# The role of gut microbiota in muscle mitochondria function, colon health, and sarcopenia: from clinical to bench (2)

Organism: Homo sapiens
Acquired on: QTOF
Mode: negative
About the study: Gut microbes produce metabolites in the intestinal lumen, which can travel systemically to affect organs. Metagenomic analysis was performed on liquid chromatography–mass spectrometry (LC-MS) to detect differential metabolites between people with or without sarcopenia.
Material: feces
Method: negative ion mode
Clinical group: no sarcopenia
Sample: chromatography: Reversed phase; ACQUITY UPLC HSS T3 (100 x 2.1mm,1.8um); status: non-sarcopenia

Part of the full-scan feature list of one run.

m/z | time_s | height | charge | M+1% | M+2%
470.197 | 373 | 3.9e2 | - | - | -
243.160 | 373 | 3.4e2 | - | - | -
268.953 | 373 | 2.9e2 | - | - | -
415.178 | 373 | 1.6e3 | - | - | -
211.095 | 373 | 4.7e2 | - | - | -
287.081 | 373 | 4.3e2 | - | - | -
587.286 | 373 | 3.4e2 | - | - | -
78.959 | 373 | 3.2e2 | - | - | -
119.947 | 373 | 3.1e2 | - | - | -
224.826 | 373 | 3.0e2 | - | - | -
411.237 | 374 | 9.3e2 | - | - | -
393.267 | 374 | 7.1e2 | - | - | -
429.244 | 374 | 4.4e2 | - | - | -
594.335 | 374 | 4.4e2 | - | - | -
435.237 | 374 | 4.4e2 | - | - | -
204.030 | 374 | 3.3e2 | - | - | -
507.294 | 374 | 5.1e2 | - | - | -
559.275 | 374 | 3.1e2 | - | - | -
513.342 | 374 | 2.4e2 | - | - | -
253.144 | 375 | 4.5e2 | - | - | -
620.079 | 375 | 3.2e2 | - | - | -
611.343 | 375 | 1.2e3 | 1 | 37 | -
609.326 | 375 | 6.0e2 | - | - | -
674.338 | 375 | 4.0e2 | - | - | -
539.357 | 375 | 2.9e2 | - | - | -
424.050 | 376 | 1.2e3 | - | - | -
493.313 | 376 | 7.7e2 | - | - | -
426.047 | 376 | 7.2e2 | - | - | -
321.169 | 376 | 4.6e2 | - | - | -
281.175 | 376 | 3.8e2 | - | - | -
363.182 | 376 | 3.1e2 | - | - | -
362.181 | 376 | 7.3e2 | - | - | -
215.165 | 376 | 4.0e2 | - | - | -
399.221 | 376 | 3.5e2 | - | - | -
551.305 | 377 | 3.3e2 | - | - | -
257.175 | 377 | 3.9e2 | - | - | -
693.185 | 377 | 3.2e2 | - | - | -
618.223 | 378 | 1.7e3 | 1 | 34 | -
698.103 | 378 | 1.5e3 | 1 | 37 | 82
687.230 | 378 | 1.5e3 | 1 | 39 | -
658.216 | 378 | 1.3e3 | 1 | 42 | -
634.218 | 378 | 1.2e3 | 1 | 36 | -
413.165 | 378 | 1.2e3 | 1 | 27 | -
673.164 | 378 | 1.1e3 | 1 | 57 | -
736.077 | 378 | 7.7e2 | - | - | -
469.193 | 378 | 5.9e2 | - | - | -
595.221 | 378 | 4.8e2 | - | - | -
734.079 | 378 | 9.0e2 | - | - | -
631.195 | 378 | 4.2e2 | - | - | -
587.218 | 379 | 9.5e2 | - | - | -
255.160 | 379 | 3.3e2 | - | - | -
405.264 | 379 | 3.1e2 | - | - | -
571.223 | 379 | 1.6e3 | 1 | 42 | -
423.143 | 379 | 7.0e2 | - | - | -
477.283 | 379 | 5.1e2 | - | - | -
364.938 | 379 | 2.8e2 | - | - | -
329.232 | 380 | 4.6e2 | - | - | -
527.319 | 380 | 3.8e2 | - | - | -
477.248 | 380 | 3.0e2 | - | - | -
241.144 | 381 | 4.5e2 | - | - | -
198.907 | 381 | 3.4e2 | - | - | -
211.946 | 381 | 2.9e2 | - | - | -
201.834 | 382 | 5.1e2 | - | - | -
343.212 | 382 | 4.9e2 | - | - | -
223.840 | 382 | 4.3e2 | - | - | -
220.846 | 382 | 2.8e2 | - | - | -
399.236 | 383 | 2.9e2 | - | - | -
603.248 | 383 | 8.5e2 | - | - | -
469.225 | 383 | 6.1e2 | - | - | -
463.306 | 383 | 4.0e2 | - | - | -
307.166 | 383 | 3.6e2 | - | - | -
315.217 | 384 | 4.4e2 | - | - | -
319.165 | 384 | 4.3e2 | - | - | -
193.815 | 384 | 3.3e2 | - | - | -
513.287 | 384 | 3.2e2 | - | - | -
589.301 | 384 | 7.6e2 | - | - | -
285.207 | 384 | 6.8e2 | - | - | -
415.215 | 384 | 4.5e2 | - | - | -
423.238 | 385 | 2.7e2 | - | - | -
141.128 | 385 | 7.4e2 | - | - | -
463.269 | 385 | 7.2e2 | - | - | -
327.217 | 385 | 5.8e2 | - | - | -
215.129 | 385 | 4.3e2 | - | - | -
253.145 | 386 | 4.2e2 | - | - | -
525.289 | 386 | 4.0e2 | - | - | -
187.133 | 386 | 3.6e2 | - | - | -
194.956 | 386 | 3.2e2 | - | - | -
461.253 | 386 | 3.1e2 | - | - | -
511.235 | 387 | 6.5e2 | - | - | -
110.984 | 387 | 3.0e2 | - | - | -
349.201 | 387 | 3.9e2 | - | - | -
173.013 | 387 | 3.5e2 | - | - | -
405.264 | 387 | 3.0e2 | - | - | -
537.341 | 387 | 2.6e2 | - | - | -
441.243 | 388 | 3.1e2 | - | - | -
636.234 | 388 | 8.7e2 | - | - | -
441.284 | 388 | 8.5e2 | - | - | -
373.168 | 388 | 4.6e2 | - | - | -
155.865 | 388 | 3.2e2 | - | - | -
447.274 | 389 | 5.9e2 | - | - | -
